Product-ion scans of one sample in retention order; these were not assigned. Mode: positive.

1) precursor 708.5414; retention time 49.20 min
186.0722 <14.7>
184.9900 <33.0>
184.0186 <100.0>

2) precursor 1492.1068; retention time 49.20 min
1433.2191 <10.0>
1126.4249 <6.3>
1125.7135 <4.6>
942.8214 <5.3>
917.7755 <6.1>
915.6500 <4.8>
774.7593 <7.6>
773.6241 <10.8>
772.8198 <5.6>
760.6401 <82.4>
759.6713 <100.0>
758.6365 <65.0>
748.6958 <8.6>
747.6885 <8.8>
746.7040 <11.7>
734.6172 <51.7>
733.6257 <96.4>
732.6351 <58.1>

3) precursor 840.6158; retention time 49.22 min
822.7517 <5.7>
782.6848 <19.3>
780.7097 <4.8>
699.6195 <28.7>
655.6746 <100.0>

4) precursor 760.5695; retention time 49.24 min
760.5771 <13.7>
742.6428 <4.2>
701.5613 <10.6>
577.5903 <5.1>
185.9432 <8.9>
184.9491 <26.7>
183.9948 <100.0>

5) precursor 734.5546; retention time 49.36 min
186.0482 <12.6>
185.0407 <25.8>
184.0716 <100.0>

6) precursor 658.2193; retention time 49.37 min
313.0928 <4.3>
311.0960 <5.5>
239.0743 <43.0>
238.0783 <32.9>
237.0777 <100.0>
163.0594 <7.0>

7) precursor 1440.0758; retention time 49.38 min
1381.2588 <9.5>
918.7798 <9.6>
917.7450 <21.2>
916.7598 <17.1>
915.7050 <7.0>
748.6707 <10.1>
747.7509 <13.2>
746.6549 <8.5>
735.6565 <7.0>
734.6531 <63.8>
733.6512 <100.0>
732.6431 <59.0>
722.6394 <7.3>
721.6675 <12.1>
720.6783 <6.8>
708.6406 <51.5>
707.6498 <86.8>
706.6300 <53.5>

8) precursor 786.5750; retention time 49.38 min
187.0802 <7.5>
186.0767 <37.4>
185.0759 <38.1>
184.0723 <100.0>
124.9992 <8.4>
120.9656 <5.1>

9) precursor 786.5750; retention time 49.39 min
743.5372 <88.4>
727.6444 <4.8>
663.6600 <5.7>
645.5839 <69.6>
187.0147 <8.9>
186.0330 <37.9>
184.9985 <46.2>
184.0223 <100.0>

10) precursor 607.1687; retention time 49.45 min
429.1975 <4.0>
385.0736 <82.2>
355.1241 <4.4>
311.0362 <77.0>
281.0588 <6.1>
267.3073 <4.5>
266.2238 <5.8>
265.2859 <6.2>
237.0440 <100.0>
206.9846 <4.7>
162.9837 <77.9>
132.9639 <9.7>

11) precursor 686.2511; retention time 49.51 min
668.7755 <15.8>
667.6642 <19.1>
627.6121 <19.8>
626.5283 <46.6>
609.1994 <100.0>
579.3273 <14.0>
577.2435 <13.0>
562.5735 <51.8>
550.6014 <20.7>
447.2445 <15.9>
431.2203 <87.2>
430.2570 <53.4>
429.2032 <41.7>
371.2202 <18.6>
357.1992 <14.1>
355.0716 <33.2>
313.2012 <13.3>
184.0463 <65.3>

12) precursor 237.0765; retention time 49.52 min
237.0780 <100.0>
223.0624 <5.5>
207.0676 <1.1>
195.0349 <21.4>
134.9780 <2.3>
116.9675 <21.2>

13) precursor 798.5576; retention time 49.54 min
781.6023 <5.2>
780.6354 <100.0>
739.5823 <46.3>
738.5895 <69.6>
615.6025 <13.3>
614.6190 <11.9>
613.7312 <8.6>
496.4362 <6.3>
478.4687 <4.9>
198.0605 <6.5>
184.0486 <80.4>

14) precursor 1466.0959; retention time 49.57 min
1407.1146 <6.7>
916.7444 <6.5>
748.6674 <8.8>
747.6494 <14.2>
746.6583 <8.7>
734.6384 <59.5>
733.6703 <100.0>
732.6392 <59.3>

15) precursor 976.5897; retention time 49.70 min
958.7039 <100.0>
945.8887 <8.1>
917.7018 <40.2>
916.3995 <10.9>
853.1675 <8.2>
848.6423 <12.5>
835.6759 <16.2>
811.6639 <9.6>
806.2249 <16.4>
793.8419 <9.1>
792.4839 <10.8>
782.8191 <8.9>
780.6530 <10.7>
746.9752 <12.0>
734.7063 <12.2>
695.6287 <8.5>
621.6422 <9.9>
496.4240 <11.2>

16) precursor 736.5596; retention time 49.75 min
187.0799 <9.9>
186.0766 <38.9>
185.0760 <35.0>
184.0722 <100.0>
124.9992 <4.4>

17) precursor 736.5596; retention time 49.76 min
187.0310 <11.2>
186.0060 <47.9>
185.0197 <44.2>
184.0385 <100.0>

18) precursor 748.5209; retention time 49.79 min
730.5981 <22.9>
689.5940 <6.8>
688.5494 <8.5>
607.5472 <4.3>
388.2747 <100.0>
361.3130 <24.3>
184.0414 <17.0>

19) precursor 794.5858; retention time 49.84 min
776.6198 <18.7>
735.5446 <12.7>
654.2958 <5.6>
653.6217 <100.0>
652.6389 <20.9>
651.6388 <33.7>
625.6808 <7.0>
611.6329 <5.0>
185.0200 <4.6>
184.0130 <36.8>

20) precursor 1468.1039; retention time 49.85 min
186.0766 <10.4>
185.0758 <22.3>
184.0722 <100.0>
124.9993 <4.1>

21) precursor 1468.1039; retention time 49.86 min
1409.2314 <8.6>
918.8015 <4.5>
917.7559 <6.2>
749.6937 <9.8>
748.6473 <15.0>
747.7278 <10.2>
746.6855 <4.0>
736.6494 <24.0>
735.6619 <74.7>
734.6335 <100.0>
733.6616 <71.4>
732.6583 <26.7>

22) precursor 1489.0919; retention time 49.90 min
1430.2434 <10.5>
967.6879 <6.6>
966.7045 <15.1>
965.8074 <9.7>
890.6880 <4.6>
889.6504 <4.9>
797.6483 <14.7>
796.6215 <12.3>
784.6761 <6.9>
783.6296 <100.0>
782.6304 <93.6>
757.6908 <4.9>
756.5977 <5.9>
721.5917 <9.6>
720.6550 <8.4>
707.5930 <65.3>
706.6064 <90.0>

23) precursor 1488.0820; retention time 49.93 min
1429.2136 <5.8>
966.7292 <8.8>
965.7019 <12.1>
889.7225 <4.5>
796.6790 <13.6>
783.7198 <9.8>
782.6449 <100.0>
756.6846 <7.0>
755.7033 <6.4>
720.6648 <10.5>
706.6246 <77.1>
705.7048 <6.5>

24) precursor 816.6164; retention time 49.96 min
798.6442 <5.5>
758.6302 <41.8>
675.5945 <100.0>
631.6304 <30.0>
630.9218 <5.7>
184.0148 <7.9>

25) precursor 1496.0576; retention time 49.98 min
1437.0725 <34.8>
782.7406 <30.4>
778.4921 <23.8>
764.6921 <100.0>
763.7650 <47.1>
762.6683 <78.8>
761.7417 <53.4>
760.6860 <46.7>
759.8374 <35.0>
748.7780 <86.6>
746.7814 <42.8>
737.8476 <18.7>
736.7980 <51.7>
735.7708 <41.9>
734.7502 <26.2>
733.7334 <26.3>
732.6884 <47.7>
714.7451 <18.9>

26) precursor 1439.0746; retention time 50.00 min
1380.2942 <8.6>
917.7136 <5.4>
916.7247 <14.2>
915.7416 <6.4>
890.6854 <4.9>
889.6316 <4.0>
747.6896 <13.0>
746.6853 <9.9>
734.6814 <6.4>
733.6639 <100.0>
732.6929 <89.0>
721.6727 <10.3>
720.7372 <8.8>
707.6644 <81.4>
706.6971 <83.9>
705.9668 <6.2>

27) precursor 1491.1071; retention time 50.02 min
1432.2723 <7.9>
942.7126 <6.8>
941.7969 <5.3>
916.8331 <5.0>
915.7207 <4.7>
773.7622 <13.8>
772.7252 <12.8>
759.6578 <100.0>
758.6899 <97.4>
747.7380 <14.1>
746.6851 <14.4>
733.6541 <80.2>
732.6539 <99.0>

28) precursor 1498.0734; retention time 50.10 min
1439.2695 <14.4>
1368.3406 <12.0>
1228.3651 <10.6>
975.9719 <12.9>
915.9000 <29.5>
792.8613 <21.7>
780.8812 <14.1>
766.7257 <77.8>
765.9138 <15.5>
758.7003 <33.2>
754.6482 <10.1>
750.9515 <15.9>
746.9128 <20.2>
740.7560 <100.0>
738.7419 <10.6>
737.7552 <32.7>
732.7279 <80.9>
496.4889 <18.3>

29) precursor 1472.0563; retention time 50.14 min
1413.0710 <14.7>
1369.0710 <7.4>
1202.0037 <38.4>
849.2963 <17.3>
782.7570 <18.4>
775.7145 <10.6>
766.8177 <30.7>
765.7071 <17.0>
758.6523 <56.2>
740.6704 <37.2>
739.5516 <9.4>
737.6162 <12.5>
735.5131 <8.6>
732.6982 <41.5>
714.7590 <100.0>
706.6107 <21.4>
692.6967 <11.5>
596.2457 <15.1>

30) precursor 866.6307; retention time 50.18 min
848.7167 <25.0>
808.7772 <24.9>
807.6943 <7.4>
806.7452 <20.8>
790.7062 <4.3>
781.7701 <5.0>
725.7140 <14.1>
697.7062 <4.1>
683.6858 <4.1>
682.5585 <5.8>
681.6788 <100.0>
680.4468 <6.5>
184.0477 <5.9>

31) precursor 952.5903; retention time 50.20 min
952.5864 <78.7>
943.3801 <40.3>
935.6440 <39.7>
934.7007 <100.0>
914.1685 <30.1>
893.6600 <50.3>
878.7947 <25.7>
834.6152 <25.3>
822.7111 <42.2>
796.4265 <30.4>
758.6792 <63.4>
679.6062 <38.9>
666.6894 <31.8>
651.7794 <42.7>
650.2713 <27.2>
568.3917 <37.6>
353.2376 <31.8>
341.3509 <34.9>

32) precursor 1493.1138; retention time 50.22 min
1434.2107 <10.1>
943.7172 <7.6>
942.7145 <6.1>
775.7809 <4.0>
774.7217 <15.4>
773.6608 <11.7>
772.6423 <8.3>
761.6171 <37.2>
760.6075 <100.0>
759.6368 <90.1>
758.6681 <39.3>
749.5844 <6.3>
748.6508 <12.3>
747.7095 <10.3>
735.5859 <35.2>
734.6125 <77.5>
733.6404 <78.9>
732.6080 <39.0>

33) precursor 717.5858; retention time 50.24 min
699.6808 <14.5>
576.5951 <67.6>
575.5859 <5.4>
184.0468 <100.0>

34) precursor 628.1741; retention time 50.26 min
239.0746 <45.4>
238.0786 <29.2>
237.0780 <100.0>

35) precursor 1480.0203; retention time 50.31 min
1422.1631 <21.2>
943.8649 <12.5>
882.6458 <16.9>
774.7708 <23.8>
773.6785 <34.9>
761.6878 <29.0>
760.6830 <78.0>
759.6840 <100.0>
758.7101 <30.9>
749.6451 <87.3>
748.5442 <93.7>
733.5686 <19.1>
732.6659 <51.8>
723.6580 <36.7>
722.7269 <64.6>
721.6104 <59.7>
720.6260 <24.5>
599.5050 <15.4>

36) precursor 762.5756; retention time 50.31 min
621.4820 <25.1>
599.4999 <5.7>
313.2719 <4.4>
187.0801 <7.8>
186.0767 <35.8>
185.0760 <33.0>
184.0723 <100.0>
164.0074 <13.2>
120.9656 <9.8>

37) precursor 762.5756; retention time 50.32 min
719.5435 <100.0>
639.5525 <6.0>
621.5521 <96.0>
186.0095 <18.7>
185.0140 <21.4>
184.0206 <47.8>

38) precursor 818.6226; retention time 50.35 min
800.6703 <58.2>
799.7876 <8.9>
760.6848 <62.4>
759.6329 <26.6>
758.6119 <28.5>
747.7332 <12.4>
741.3480 <12.0>
677.6195 <100.0>
676.6649 <10.4>
675.6671 <10.5>
649.5862 <16.4>
633.6763 <59.9>
503.1179 <22.2>
445.1154 <10.7>
429.1753 <14.5>
355.0892 <9.6>
281.0717 <9.4>
184.0329 <45.2>

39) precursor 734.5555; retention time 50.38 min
186.0349 <12.1>
185.0243 <29.6>
184.0551 <100.0>

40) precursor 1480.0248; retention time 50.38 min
1421.2120 <25.8>
943.9447 <10.7>
774.6606 <40.3>
773.9620 <13.7>
760.7180 <73.1>
759.7329 <100.0>
758.6929 <60.1>
748.7457 <94.8>
747.7936 <7.6>
746.8906 <21.2>
740.7108 <17.7>
735.6392 <23.5>
734.7393 <18.2>
732.6538 <36.4>
722.6869 <49.8>
721.6813 <86.2>
720.7666 <52.3>
599.7025 <6.8>

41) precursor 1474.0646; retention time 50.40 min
1456.2195 <40.6>
1415.1459 <54.5>
940.9183 <46.8>
898.8295 <20.6>
824.6337 <42.7>
808.8131 <35.9>
784.8076 <27.8>
781.6036 <18.9>
772.7354 <26.0>
768.7650 <32.8>
758.6913 <100.0>
754.7673 <33.2>
742.6499 <46.1>
732.5582 <67.4>
716.6604 <93.9>
715.7220 <30.2>
714.6876 <24.0>
690.7063 <25.7>

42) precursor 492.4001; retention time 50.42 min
427.7914 <4.1>
409.2431 <4.6>
362.4056 <4.9>
357.1567 <4.9>
340.8459 <4.7>
336.2139 <5.3>
298.8599 <6.0>
249.8220 <4.7>
184.0719 <100.0>
149.0225 <22.4>
104.1062 <8.5>

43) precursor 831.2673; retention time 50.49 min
772.4938 <4.3>
771.4896 <12.4>
648.5012 <38.3>
647.4968 <100.0>
626.5190 <5.6>
625.5154 <15.4>
339.2876 <8.0>
184.0722 <38.6>
146.9810 <68.4>

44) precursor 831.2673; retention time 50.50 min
772.5891 <47.6>
771.6385 <100.0>
648.6313 <8.4>
647.6431 <16.1>

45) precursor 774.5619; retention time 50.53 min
757.7319 <4.5>
756.6111 <100.0>
715.5651 <48.2>
714.5837 <66.7>
633.5985 <5.0>
591.5863 <13.5>
590.6021 <13.2>
388.2653 <32.2>
387.3098 <11.6>
184.0243 <97.3>

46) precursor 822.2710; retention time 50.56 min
804.7283 <43.1>
803.6617 <20.2>
763.5413 <25.8>
762.5513 <43.6>
759.3364 <30.4>
745.3137 <40.9>
744.6045 <20.7>
605.7113 <38.9>
507.2755 <33.4>
506.1233 <30.6>
505.2086 <37.9>
504.2174 <17.5>
447.2923 <17.7>
431.1982 <28.0>
357.1435 <16.7>
283.0874 <16.9>
282.0877 <19.2>
184.0071 <100.0>

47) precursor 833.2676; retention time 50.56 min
815.6165 <8.1>
814.7848 <4.6>
774.6548 <20.8>
773.5710 <100.0>
772.5541 <18.0>
649.6461 <7.5>
648.6660 <12.1>
356.0599 <4.1>
355.1693 <5.8>
183.9694 <93.4>

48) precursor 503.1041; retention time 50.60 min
444.2556 <5.2>
443.2539 <19.8>
415.0343 <16.7>
359.0265 <13.7>
344.9747 <43.6>
341.0160 <8.9>
326.9633 <11.9>
299.0602 <70.4>
281.0497 <57.8>
264.2673 <21.3>
239.0943 <9.4>
221.0831 <20.5>
184.0722 <7.8>
167.0544 <20.7>
163.0144 <14.7>
149.0440 <100.0>
147.0646 <6.4>
124.9992 <8.6>

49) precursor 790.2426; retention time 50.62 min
649.5130 <30.6>
605.5509 <5.4>
429.0875 <14.5>
415.0363 <7.4>
371.0947 <5.6>
359.0264 <44.3>
355.0677 <100.0>
341.0154 <32.3>
299.0600 <36.0>
285.0083 <30.2>
281.0494 <29.2>
237.0777 <69.8>
225.0411 <10.6>
223.0629 <8.8>
221.0809 <6.2>
184.0721 <81.5>
149.0442 <15.5>
93.0697 <4.7>

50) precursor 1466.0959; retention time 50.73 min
1407.1820 <12.9>
916.7590 <6.1>
774.6655 <6.8>
773.7545 <11.3>
772.8062 <5.8>
760.6333 <39.4>
759.6464 <69.9>
758.6472 <43.9>
748.7563 <6.5>
747.6642 <15.0>
746.6224 <7.0>
734.6268 <62.6>
733.6493 <100.0>
732.6266 <58.0>
721.6012 <8.9>
708.5873 <31.7>
707.6115 <52.7>
706.6567 <31.9>

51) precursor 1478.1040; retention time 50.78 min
1419.1228 <5.5>
941.6442 <6.1>
903.6718 <4.4>
772.5997 <15.4>
758.6082 <100.0>
734.6997 <13.8>
720.6005 <89.7>

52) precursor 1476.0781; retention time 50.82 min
1458.1865 <6.6>
1417.1482 <19.1>
942.7590 <61.1>
941.6455 <45.6>
861.9081 <5.2>
803.7765 <7.2>
772.7809 <13.6>
760.6699 <14.7>
759.7181 <47.3>
758.6096 <100.0>
756.6986 <16.8>
744.6602 <8.0>
743.7318 <8.7>
734.6523 <9.5>
732.6196 <15.0>
718.5792 <77.1>
717.5945 <24.5>
702.5485 <5.1>

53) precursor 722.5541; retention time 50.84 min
598.5594 <42.9>
362.3024 <7.2>
185.9779 <14.1>
184.9998 <27.8>
184.0042 <100.0>

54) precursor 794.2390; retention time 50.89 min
776.7290 <4.7>
759.2783 <14.8>
745.2688 <22.4>
744.5348 <6.5>
735.6647 <4.6>
653.6412 <61.2>
652.6489 <100.0>
651.7074 <8.3>
625.6764 <28.5>
507.1322 <11.4>
506.1779 <7.6>
505.3129 <8.2>
447.2560 <4.2>
431.1591 <6.5>
357.1252 <4.1>
184.0426 <18.9>

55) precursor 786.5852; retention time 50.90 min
743.5411 <11.0>
727.5863 <4.4>
645.5813 <9.1>
185.9991 <6.1>
184.9659 <22.2>
183.9491 <100.0>

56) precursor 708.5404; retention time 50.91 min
186.0766 <11.0>
185.0759 <25.3>
184.0722 <100.0>

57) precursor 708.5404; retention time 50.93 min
663.6255 <4.1>
185.9871 <15.2>
184.9723 <32.4>
183.9966 <100.0>

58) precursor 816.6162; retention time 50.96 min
798.6353 <6.8>
758.6075 <100.0>
756.5637 <4.6>
675.5815 <76.5>
631.6097 <26.4>

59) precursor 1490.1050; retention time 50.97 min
1431.1328 <4.4>
941.6791 <5.4>
915.7089 <5.1>
772.6089 <14.6>
759.2271 <4.3>
758.6046 <100.0>
746.6300 <14.7>
732.6000 <96.1>

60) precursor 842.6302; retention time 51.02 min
824.6346 <4.5>
784.7195 <23.6>
783.6534 <6.5>
701.6205 <32.2>
657.6546 <100.0>
656.6625 <18.2>
655.6473 <11.8>
184.0298 <10.6>

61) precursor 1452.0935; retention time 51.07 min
1393.2018 <5.7>
915.6511 <5.7>
903.6514 <6.8>
746.6536 <13.8>
734.6304 <14.8>
732.5999 <100.0>
720.5966 <94.4>

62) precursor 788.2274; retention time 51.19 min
770.7439 <4.9>
745.5884 <94.9>
744.6101 <4.5>
665.5962 <6.7>
647.5932 <100.0>
603.6204 <14.8>
445.1412 <4.0>
371.1536 <6.6>
355.0696 <5.6>
186.0244 <22.6>
185.0015 <28.7>
184.0267 <75.5>

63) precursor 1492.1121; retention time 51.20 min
1433.2905 <12.4>
942.7184 <5.6>
917.7057 <4.5>
916.7612 <5.4>
785.7326 <4.5>
774.6675 <9.0>
773.7068 <13.2>
772.7290 <7.7>
760.6726 <58.0>
759.6873 <100.0>
758.6616 <59.7>
748.6387 <7.0>
747.6249 <11.6>
746.6112 <8.2>
734.6409 <55.1>
733.6709 <88.5>
732.6726 <53.9>
707.6554 <4.1>

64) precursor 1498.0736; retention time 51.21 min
1439.1973 <16.1>
1374.1908 <13.2>
808.7891 <28.1>
806.7670 <11.6>
792.6400 <30.1>
791.7199 <100.0>
790.6039 <35.4>
785.7715 <11.4>
778.7687 <18.7>
777.6410 <24.8>
766.7407 <11.2>
758.7473 <21.7>
732.8054 <18.3>
722.5959 <19.2>
708.6733 <35.7>
707.6250 <37.2>
706.6348 <42.4>
690.5703 <29.6>

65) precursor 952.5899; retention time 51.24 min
934.6002 <100.0>
890.0610 <16.8>
889.1819 <13.2>
854.1237 <15.6>
806.6737 <26.2>
738.0551 <17.6>
718.5691 <12.1>
712.4846 <28.2>
607.6104 <17.5>
577.0585 <15.9>
503.4757 <11.7>
429.1947 <83.2>
371.1584 <27.4>
355.1441 <43.8>
281.0722 <24.3>
267.0324 <11.6>
262.1455 <22.1>
207.0302 <12.7>

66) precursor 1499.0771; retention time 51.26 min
1306.8827 <5.2>
1296.9491 <19.5>
1085.8616 <6.1>
801.9830 <5.4>
738.5385 <6.3>
683.4632 <7.9>
597.4785 <18.2>
575.4891 <6.4>
559.4647 <8.4>
464.2040 <5.4>
253.8479 <5.1>
236.2774 <4.7>
231.9377 <5.7>
198.0864 <6.5>
184.0719 <100.0>
179.8635 <5.2>
146.9806 <25.9>
93.8912 <4.6>

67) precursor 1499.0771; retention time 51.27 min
1441.1149 <6.8>
780.6445 <100.0>
772.8124 <10.0>
768.6587 <9.5>
758.6067 <5.6>
742.6393 <75.1>
734.6608 <10.4>
732.6792 <4.2>
721.5445 <15.8>
720.7148 <8.3>
683.4482 <11.4>
597.5654 <17.4>
559.6977 <4.2>

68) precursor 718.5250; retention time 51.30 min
578.2864 <4.3>
577.6038 <100.0>
576.6594 <13.4>
575.6029 <9.8>
549.5840 <10.9>
184.0569 <11.6>

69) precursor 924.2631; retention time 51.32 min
906.7233 <6.3>
889.3678 <100.0>
888.7346 <22.7>
865.6881 <7.6>
651.4427 <5.2>
582.5989 <8.8>
518.8785 <5.8>
503.1313 <19.6>
466.4686 <5.3>
445.2266 <19.5>
429.2002 <60.4>
415.0132 <5.4>
371.2650 <17.7>
355.1551 <53.5>
341.1230 <26.9>
325.0033 <5.6>
281.0532 <11.7>
267.0998 <9.7>

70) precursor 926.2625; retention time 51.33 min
891.3369 <100.0>
868.7274 <5.1>
866.7460 <8.0>
845.6506 <4.9>
828.8850 <5.6>
797.6667 <5.2>
764.6606 <6.5>
673.6520 <4.7>
522.7017 <7.3>
431.2090 <18.9>
430.2068 <16.2>
429.2229 <10.0>
373.3757 <6.2>
371.1664 <10.9>
357.0594 <10.2>
356.1886 <5.6>
282.1225 <6.5>
267.0153 <4.7>

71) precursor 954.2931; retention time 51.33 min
936.0275 <20.7>
891.3137 <99.6>
630.7294 <39.4>
612.7253 <28.9>
447.2336 <34.2>
445.2122 <32.3>
431.1869 <57.9>
430.4006 <31.7>
429.1597 <70.1>
373.0875 <16.0>
372.2082 <26.2>
371.2271 <36.2>
357.0945 <79.8>
356.1894 <54.0>
355.0622 <100.0>
342.0794 <26.7>
341.0303 <22.4>
267.0558 <17.9>

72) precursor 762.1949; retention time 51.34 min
621.4804 <4.7>
186.0765 <23.3>
185.0758 <31.1>
184.0721 <100.0>

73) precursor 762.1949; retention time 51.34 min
719.6085 <22.1>
621.5295 <20.8>
577.5104 <5.3>
447.1463 <17.4>
446.2245 <7.5>
445.1702 <10.8>
431.1542 <9.2>
429.0699 <6.5>
373.0820 <26.6>
372.1033 <13.2>
371.0665 <21.9>
357.0793 <20.4>
356.1402 <11.4>
355.0620 <18.0>
267.0793 <4.2>
186.0103 <29.6>
185.0044 <42.6>
184.0481 <100.0>

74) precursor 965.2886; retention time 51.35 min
947.8947 <100.0>
935.5278 <35.9>
929.9442 <21.6>
906.7389 <37.4>
905.7894 <18.3>
904.8280 <16.2>
883.6940 <17.3>
824.6487 <19.8>
807.8376 <18.0>
782.6533 <47.8>
781.7255 <15.0>
705.6038 <19.6>
687.4094 <17.1>
656.5018 <16.5>
633.8882 <15.4>
631.8431 <16.5>
500.3448 <17.4>
283.1370 <15.9>

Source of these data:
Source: Mus musculus
Instrument: LTQ Orbitrap Velos Pro
Preparation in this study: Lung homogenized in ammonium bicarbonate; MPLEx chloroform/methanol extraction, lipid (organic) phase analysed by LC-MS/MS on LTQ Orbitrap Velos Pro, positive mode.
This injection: time: 7 days; material: lung; method: lipidomics LC-MS/MS positive mode, LTQ Orbitrap Velos Pro
Title: Mouse lung lipidomics response to a wild type infectious clone of H7N9 Influenza virus and mutants
Keywords: omics, lipidomics, H7N9
